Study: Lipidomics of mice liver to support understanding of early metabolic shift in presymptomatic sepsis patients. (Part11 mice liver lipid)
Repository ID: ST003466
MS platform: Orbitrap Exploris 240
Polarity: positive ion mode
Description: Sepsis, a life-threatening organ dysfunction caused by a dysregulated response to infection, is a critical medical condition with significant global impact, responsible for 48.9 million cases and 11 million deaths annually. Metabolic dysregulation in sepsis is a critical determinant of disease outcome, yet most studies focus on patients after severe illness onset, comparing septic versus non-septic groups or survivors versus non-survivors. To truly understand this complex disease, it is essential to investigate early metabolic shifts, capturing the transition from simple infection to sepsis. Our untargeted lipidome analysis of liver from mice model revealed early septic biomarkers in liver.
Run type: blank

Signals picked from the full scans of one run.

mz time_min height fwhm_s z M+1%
782.081 16.35 1.7e5 9 2 72
798.261 16.35 1.4e5 8 - -
643.151 16.35 1.3e5 9 - -
227.449 16.35 1.2e5 3 - -
839.788 16.35 1.1e5 26 - -
571.461 16.35 1.1e5 11 - -
705.029 16.35 1.1e5 5 - -
856.305 16.35 9.6e4 13 - -
937.571 16.35 9.2e4 10 - -
687.507 16.35 9.1e4 39 - -
723.582 16.35 7.8e4 39 - -
305.303 16.35 7.7e4 25 - -
425.364 16.35 7.2e4 70 - -
688.520 16.35 6.9e4 23 - -
914.679 16.35 6.8e4 9 - -
899.876 16.36 3.1e5 4 1 53
902.741 16.36 2.8e5 3 1 53
913.893 16.36 2.8e5 3 1 66
468.390 16.36 2.6e5 460 1 30
1137.822 16.36 2.2e5 3 2 142
484.384 16.36 2.0e5 450 1 31
528.411 16.36 2.0e5 460 - -
749.549 16.36 1.7e5 3 - -
751.556 16.36 1.6e5 5 - -
745.548 16.36 1.6e5 5 - -
616.463 16.36 1.6e5 386 1 60
600.468 16.36 1.5e5 349 - -
1034.677 16.36 1.5e5 3 - -
801.588 16.36 1.5e5 9 - -
956.210 16.36 1.5e5 6 - -
964.708 16.36 1.5e5 6 1 67
864.800 16.36 1.5e5 7 - -
741.210 16.36 1.4e5 5 - -
767.564 16.36 1.4e5 3 - -
646.474 16.36 1.2e5 16 - -
382.316 16.36 1.2e5 32 - -
875.652 16.36 1.1e5 29 - -
1024.619 16.36 9.7e4 5 - -
701.598 16.36 9.2e4 14 - -
607.458 16.36 9.1e4 13 2 105
